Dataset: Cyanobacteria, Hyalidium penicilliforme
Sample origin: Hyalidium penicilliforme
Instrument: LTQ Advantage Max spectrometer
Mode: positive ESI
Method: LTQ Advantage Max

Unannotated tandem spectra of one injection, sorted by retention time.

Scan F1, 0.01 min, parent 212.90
strong (>30%): 162.98 176.82 180.77 185.04 194.96
medium (5-30%): 82.82 96.61 109.09 121.10 124.94 140.98 142.94 153.05 166.40 167.03 168.77 174.23 177.58

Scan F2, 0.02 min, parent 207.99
strong (>30%): 126.05 134.31 148.00 151.87 158.45 163.10 165.89 184.86 189.96 204.65
medium (5-30%): 73.81 104.86 108.18 145.96 161.81 171.98 179.23 180.06

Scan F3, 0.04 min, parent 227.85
strong (>30%): 150.04 171.93 181.94 186.08 186.99 192.22 204.54 209.96
medium (5-30%): 87.98 115.92 138.82 157.89 191.07 199.74 205.14 216.94 219.48 222.50

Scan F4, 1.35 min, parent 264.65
strong (>30%): 183.02 241.55 255.09
medium (5-30%): 191.69 224.87
weak (<5%): 84.81 144.84 174.04 183.99 191.00 203.09 219.05 225.65 244.93 246.02 246.83 256.04 264.32

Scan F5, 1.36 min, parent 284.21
strong (>30%): 239.09 260.68 261.91 266.09 269.95 275.04 278.50
medium (5-30%): 208.15 226.07 240.87 247.84 253.89 258.34 259.92 262.67 269.24 273.28 275.87

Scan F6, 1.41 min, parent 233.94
strong (>30%): 171.94 215.92 225.38 233.56
medium (5-30%): 129.01 139.87 187.95 189.24 190.09 205.79 210.70 217.04 218.52 222.35 223.39 227.52 228.70 230.86

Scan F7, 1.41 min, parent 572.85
strong (>30%): 365.07 480.26 491.20 526.86 528.45 549.18 553.96 560.08 567.07
medium (5-30%): 411.25 499.39 536.48 544.71 552.92 555.66 560.91 562.33 564.06

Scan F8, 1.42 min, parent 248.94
strong (>30%): 188.92 225.64
medium (5-30%): 172.74 206.66 218.87 230.88 243.25
weak (<5%): 142.94 146.68 158.85 160.83 176.77 190.69 200.95 202.85 220.72 242.23 248.67

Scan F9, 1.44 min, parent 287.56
strong (>30%): 258.83 259.84 263.81 276.55 277.78
medium (5-30%): 175.01 226.07 241.14 258.06 260.69 264.87 268.96 269.96 271.16 275.56 278.63 281.34 282.54

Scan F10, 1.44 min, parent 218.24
strong (>30%): 201.07
medium (5-30%): 85.82 87.86 128.93 142.74 146.66 158.86 172.73 176.82 207.59 208.86 212.70 213.77
weak (<5%): 112.78 154.96 176.15 199.78 211.84

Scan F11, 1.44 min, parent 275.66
strong (>30%): 257.14 257.77 269.63
medium (5-30%): 229.06 230.23 232.70 246.76 251.84 252.71 267.13 270.67 275.60
weak (<5%): 213.96 226.90 247.83 250.10 259.45 260.53

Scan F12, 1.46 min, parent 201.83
strong (>30%): 73.83 142.05 142.95 155.82 173.68 178.43 180.81 183.98 189.69 191.65 193.06 201.43
medium (5-30%): 128.87 157.92 165.43 175.76 196.49 202.08

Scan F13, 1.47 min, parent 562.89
strong (>30%): 365.07 406.93 526.70 544.78
medium (5-30%): 414.93 444.87 454.81 472.47 498.42 533.85 534.93 540.46 544.02 548.54 549.92 552.58 556.84 562.89

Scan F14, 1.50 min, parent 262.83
strong (>30%): 115.86 230.91 234.78 239.71 257.27
medium (5-30%): 120.00 146.65 172.74 188.77 202.90 216.85 232.97 244.92 248.56 250.89 252.64 254.21 256.34

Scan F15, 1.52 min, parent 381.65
strong (>30%): 335.22 336.95 350.63 351.79 353.60 359.61 360.51 361.84 362.74 363.50 364.20 369.63 372.44 378.50 381.38
medium (5-30%): 346.64 357.76 367.44

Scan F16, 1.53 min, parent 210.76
strong (>30%): 192.93 200.71 210.72
medium (5-30%): 142.91 144.89 154.95 160.82 162.68 168.54 172.64 174.95 180.86 182.68 188.57 201.71 204.49 205.73 208.69

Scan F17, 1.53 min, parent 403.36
strong (>30%): 364.88 366.84
medium (5-30%): 244.85 246.93 304.68 306.70 334.89 361.66 374.72 380.71 382.20 382.86 384.08 385.09 393.59 394.31 397.13 398.13

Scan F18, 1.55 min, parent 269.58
strong (>30%): 245.67 246.68 251.05 263.58 264.53
medium (5-30%): 208.78 209.79 210.77 251.98 254.27 255.09 257.61 258.48 259.97 261.00 262.62 266.13 269.70

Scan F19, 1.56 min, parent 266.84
strong (>30%): 243.71
medium (5-30%): 208.79 243.09 249.00 261.45
weak (<5%): 119.86 220.87 230.85 244.44 251.88 252.75 255.38 256.60 257.45 258.20 260.74 263.61 266.58

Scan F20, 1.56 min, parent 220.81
strong (>30%): 148.27 174.65 178.76 192.73 202.70 210.65 215.75 220.63
medium (5-30%): 130.86 144.48 156.87 160.90 162.78 164.74 182.58 190.69 206.65 214.73

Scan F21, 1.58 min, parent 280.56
strong (>30%): 218.73 219.68 220.88 244.28 256.82 257.60 259.77 261.83 262.93 265.58 266.40 271.24 274.83 275.57 280.61
medium (5-30%): 203.80 238.89 258.56

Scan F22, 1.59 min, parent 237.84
strong (>30%): 223.72
medium (5-30%): 214.73 232.40
weak (<5%): 213.85 237.66

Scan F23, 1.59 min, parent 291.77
strong (>30%): 268.62 276.00
medium (5-30%): 188.05 203.66 230.01 231.05 232.11 262.69 269.78 273.46 277.04 281.82 282.84 286.19
weak (<5%): 252.45 271.75 279.75 280.61

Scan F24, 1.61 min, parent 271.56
strong (>30%): 175.13 211.73 214.71 221.11 228.92 232.44 247.69 248.68 252.98 254.02 255.19 256.46 257.48 262.41 265.44 266.41
medium (5-30%): 210.70 241.15

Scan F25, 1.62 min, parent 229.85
strong (>30%): 212.03 215.78 224.59 229.68
medium (5-30%): 115.73 116.93 183.95 186.03 193.78 197.68 201.60 206.71 207.67 213.64 215.15 219.64 220.95 227.69

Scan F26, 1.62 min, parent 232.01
strong (>30%): 130.02 172.84 190.07 196.08 208.86 214.99 217.72 221.63 226.68 231.72
medium (5-30%): 171.87 175.88 195.43 203.41 204.09 214.11 215.76 220.75

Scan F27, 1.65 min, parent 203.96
strong (>30%): 198.70
medium (5-30%): 73.81 180.70
weak (<5%): 71.84 112.76 127.24 127.89 145.80 186.01 193.83 203.80

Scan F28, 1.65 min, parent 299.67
strong (>30%): 203.06 203.84 221.65 223.59 238.75 239.63 241.44 262.84 272.71 276.89 278.97 281.21 284.14 284.89 288.15 289.97 290.68 291.33

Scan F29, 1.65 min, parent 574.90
strong (>30%): 527.77 528.58 538.13 544.40 554.80 555.72 556.39 558.96 563.64 564.51 565.22 568.92 571.47
medium (5-30%): 486.24 494.30 542.10 557.07 569.61

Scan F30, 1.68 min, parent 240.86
strong (>30%): 196.01 220.79 222.82 226.70 240.51
medium (5-30%): 128.03 142.85 160.72 162.66 172.79 180.76 198.62 202.72 204.88 217.72 230.55 235.56 238.41

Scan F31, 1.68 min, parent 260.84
strong (>30%): 147.89 237.58 243.01
medium (5-30%): 85.89 128.99 129.89 146.86 201.04 202.61 214.12 215.07 218.60 232.81 242.25 246.50 248.66 255.54 260.48

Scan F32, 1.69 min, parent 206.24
strong (>30%): 200.68
medium (5-30%): 177.99 182.69 195.75 196.76 201.80
weak (<5%): 127.74 129.07 160.14 163.08 164.88 169.81 178.92 180.87 183.73 187.86 191.52 195.03

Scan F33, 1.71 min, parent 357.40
strong (>30%): 254.12 310.61 338.90
medium (5-30%): 224.08 225.08 239.17 242.02 255.15 268.10 280.53 286.04 293.08 298.01 328.59 335.45 341.95 346.63 348.32

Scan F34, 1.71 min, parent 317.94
strong (>30%): 184.89 214.09 257.31 258.03 271.52 275.66 285.13 289.71 299.95 302.02 311.89
medium (5-30%): 198.95 200.98 213.01 228.73 294.68 307.18 308.07

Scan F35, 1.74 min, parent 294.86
strong (>30%): 147.94 240.66 251.09 258.11 266.79 271.62 276.93 279.81 282.69 284.59 286.47 289.34 294.58
medium (5-30%): 119.90 248.83 249.80 276.08 285.77

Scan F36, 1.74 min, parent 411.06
strong (>30%): 304.59 364.79
medium (5-30%): 244.92 249.05 334.70 382.69
weak (<5%): 274.55 316.84 334.02 346.68 356.32 378.91 381.09 381.87 392.52 396.34 401.13 402.15

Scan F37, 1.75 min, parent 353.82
strong (>30%): 238.51 272.92 292.56 293.35 295.84 316.81 325.82 330.63 335.09 336.17 338.56 339.41 340.84 343.82 344.47 347.47 348.58 350.49

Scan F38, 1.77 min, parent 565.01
strong (>30%): 365.08 367.05 406.81 526.73 528.70
medium (5-30%): 349.03 366.41 408.06 409.00 492.30 519.74 532.75 538.72 541.72 546.20 550.05 554.75 563.51

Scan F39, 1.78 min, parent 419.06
strong (>30%): 401.06
medium (5-30%): 203.05 221.05 271.69 300.00 341.02 382.80 408.07 409.94 413.33 418.90
weak (<5%): 337.24 356.81 369.27 373.14 375.54 391.40 398.70

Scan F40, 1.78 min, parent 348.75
strong (>30%): 267.62 304.02 309.42 318.00 321.23 325.65 330.10 331.03 339.51 340.29
medium (5-30%): 200.97 266.90 289.10 312.17 319.87 333.18 334.29 346.25

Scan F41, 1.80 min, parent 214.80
strong (>30%): 172.55 209.70
medium (5-30%): 115.94 140.97 141.88 154.75 168.87 186.91 190.62 196.89 200.97 204.56 205.78 208.69 214.67
weak (<5%): 167.92 191.72 200.35

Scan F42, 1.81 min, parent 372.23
strong (>30%): 298.44 311.88 317.48 327.71 342.18 349.87 351.24 352.14 353.55 354.44 355.69 357.59 361.99 362.93 363.79 366.13 367.06
medium (5-30%): 316.85

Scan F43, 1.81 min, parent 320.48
strong (>30%): 215.04 274.90 291.86 301.88 311.45
medium (5-30%): 200.92 202.94 273.84 275.58 283.33 284.11 292.67 296.74 298.81 305.39 310.10 312.34 320.12

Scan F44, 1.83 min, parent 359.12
strong (>30%): 198.81 269.97
medium (5-30%): 129.88 146.95 160.93 170.95 212.94 226.99 288.05 341.02 344.39 349.74
weak (<5%): 189.00 313.10 335.80 336.78 348.26 350.59

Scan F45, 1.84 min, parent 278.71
strong (>30%): 165.87 215.14 255.80 269.74
medium (5-30%): 115.92 180.07 196.76 217.65 218.83 256.72 257.76 259.97 260.95 262.05 264.21 268.78 273.46 277.10

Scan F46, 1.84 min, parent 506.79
strong (>30%): 330.42 344.45 348.51 354.82 372.58 374.01 374.62 430.89 446.54 460.99 475.01 477.97 478.75 488.08 492.16
medium (5-30%): 445.59 491.34 506.98

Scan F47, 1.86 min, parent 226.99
strong (>30%): 210.02
medium (5-30%): 166.03 181.01 191.97 208.93 212.72
weak (<5%): 115.98 136.01 164.03 177.11 181.95 183.09 190.72 199.23 211.77 216.68 221.62 226.70

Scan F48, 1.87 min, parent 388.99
strong (>30%): 212.85 283.99 371.11
medium (5-30%): 158.89 177.01 184.93 219.09 241.96 270.02 299.93 312.77 366.41 370.40 372.16 379.53 380.59
weak (<5%): 244.09 314.02

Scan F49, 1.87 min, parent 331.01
strong (>30%): 128.99 241.89 271.97 286.89 295.91 301.46 302.87 307.69 312.82 316.97 318.06 321.57 322.30
medium (5-30%): 290.31 298.96 308.61 309.59 316.15

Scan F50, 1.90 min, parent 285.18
strong (>30%): 235.04
medium (5-30%): 226.06 239.05 255.08 270.00
weak (<5%): 196.97 207.19 239.90 241.06 256.54 258.64 261.74 262.94 266.99 270.76 274.47 275.86 276.82

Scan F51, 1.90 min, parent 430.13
strong (>30%): 341.06
medium (5-30%): 198.86 231.93 269.93 312.96 340.42 411.37 412.10 420.96
weak (<5%): 142.82 171.03 217.94 225.02 241.90 297.83 384.04 415.07 421.87

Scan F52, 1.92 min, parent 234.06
strong (>30%): 104.92 171.99 188.00 190.04 215.99 218.72 225.61 233.66
medium (5-30%): 197.95 204.90 205.68 211.78 212.55 217.06 219.51 221.57 223.61 224.61

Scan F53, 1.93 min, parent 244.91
strong (>30%): 221.70
medium (5-30%): 85.80 216.79 239.30
weak (<5%): 184.67 196.98 198.12 199.04 201.10 214.22 214.90 226.95 229.85 233.98 234.80 236.04 238.37 244.78

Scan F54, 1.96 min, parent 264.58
strong (>30%): 183.14 241.66 242.72 246.09 249.53 255.06 255.75 257.71
medium (5-30%): 115.90 119.93 165.91 184.04 227.34 233.63 235.65 240.96 247.03 250.21

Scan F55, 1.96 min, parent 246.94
strong (>30%): 223.77
medium (5-30%): 200.98 228.85 232.65 241.33
weak (<5%): 85.87 115.81 117.95 131.91 186.91 210.71 211.87 218.94 230.03 231.69 238.06 240.32 246.59

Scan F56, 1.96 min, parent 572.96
strong (>30%): 526.70 528.52 549.95 554.20 555.46 560.78 562.99 563.88
medium (5-30%): 439.93 491.24 492.07 492.98 531.94 540.18 546.02 549.02 550.94 557.18

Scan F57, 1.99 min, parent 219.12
strong (>30%): 131.88 172.95 200.92
medium (5-30%): 176.65 190.77 201.99
weak (<5%): 85.81 128.83 129.88 142.76 146.75 147.98 154.76 158.85 176.05 206.52 208.55 209.68

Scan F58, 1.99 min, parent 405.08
strong (>30%): 382.56 386.91 395.98 399.14
medium (5-30%): 261.99 299.99 338.83 341.13 347.11 362.17 364.05 368.75 381.74 383.21 389.04 390.07 391.37 396.72

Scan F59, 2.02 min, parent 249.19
strong (>30%): 188.83 225.75
medium (5-30%): 146.73 160.54 172.74 176.49 190.52 202.69 206.75 218.77 220.76 225.13 226.67 230.89 234.47 240.27 242.56 243.46

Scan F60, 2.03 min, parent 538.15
strong (>30%): 415.16 433.18 484.18 502.20 520.04
medium (5-30%): 188.94 231.76 245.00 258.12 276.12 332.11 389.10 391.14 397.00 432.56 501.48 528.53 529.19

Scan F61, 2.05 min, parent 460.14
strong (>30%): 260.04 299.86 313.01 371.11 442.10 450.97
medium (5-30%): 254.93 284.97 342.98 370.44 423.63 424.36 436.51 437.57 439.16 441.46 448.28 451.72

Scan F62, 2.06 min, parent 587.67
strong (>30%): 568.55 569.15 570.13 578.46
medium (5-30%): 471.25 506.27 526.43 541.97 551.33 554.13 557.32 559.30 564.37 566.03 572.94 574.37 579.40 584.35

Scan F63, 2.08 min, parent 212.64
strong (>30%): 184.31 195.01 197.90 202.79 207.71 212.60
medium (5-30%): 85.98 127.91 128.90 152.27 167.13 184.96 188.83 190.73 194.12 197.10 206.84 209.92

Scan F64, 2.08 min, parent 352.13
strong (>30%): 262.95 333.94 336.99 342.89 343.87
medium (5-30%): 166.02 186.93 246.93 307.14 315.95 319.61 320.37 328.74 330.98 337.83 341.56 345.12 346.39

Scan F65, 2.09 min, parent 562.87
strong (>30%): 365.04 406.90 526.15 526.82 544.00 553.47
medium (5-30%): 397.04 414.77 445.04 457.09 481.17 531.70 532.82 535.65 545.20 551.59 559.64 560.71

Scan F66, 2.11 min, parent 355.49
strong (>30%): 332.97 336.99 346.38 347.18
medium (5-30%): 264.88 274.29 284.89 301.93 323.85 325.89 326.72 331.38 332.15 333.87 335.77 340.87 343.17 345.57

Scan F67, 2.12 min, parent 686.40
strong (>30%): 373.15 642.53 655.17 663.10 665.69 667.56 668.32
medium (5-30%): 492.78 625.81 640.08 641.68 650.08 657.18 666.75 670.82 676.06 680.49 683.84

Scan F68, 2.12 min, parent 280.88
strong (>30%): 258.62
medium (5-30%): 181.91 243.64 253.02 257.15 258.01 263.09 265.48 266.24 271.39 272.08 275.73
weak (<5%): 119.96 220.50 235.29 262.47 268.25 277.25

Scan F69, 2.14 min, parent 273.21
strong (>30%): 227.07 249.69 258.68
medium (5-30%): 125.97 128.03 228.14 240.95 255.06 257.63 264.41 267.38
weak (<5%): 199.67 212.71 230.44 244.43 262.74 263.70 269.46

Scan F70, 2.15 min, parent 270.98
strong (>30%): 247.62 248.68
medium (5-30%): 210.94 221.19 252.91 255.77 256.53 261.54 262.37 263.98 265.20 270.76
weak (<5%): 220.50 227.03 234.41 242.38 249.69 253.86

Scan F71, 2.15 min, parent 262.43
strong (>30%): 115.87 243.80
medium (5-30%): 119.87 131.89 132.90 226.12 229.49 231.01 231.68 233.83 234.80 238.77 239.52 240.34 245.00 247.46 248.32 253.76

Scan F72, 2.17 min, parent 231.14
strong (>30%): 71.76 85.84 184.99 212.93
medium (5-30%): 117.92 131.83 202.84
weak (<5%): 174.93 176.84 207.73 219.41 220.42

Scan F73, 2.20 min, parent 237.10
strong (>30%): 165.88
medium (5-30%): 190.92 213.58 218.95 231.01 231.61
weak (<5%): 120.00 195.79 201.05 211.41 214.63 222.90 223.78 226.95 229.86 232.65 234.09 236.71

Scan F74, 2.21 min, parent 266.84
strong (>30%): 166.00 243.70 249.07
medium (5-30%): 119.80 158.83 208.83 221.10 226.57 234.09 245.83 247.22 248.40 252.79 256.91 260.09 260.83 262.51 265.24
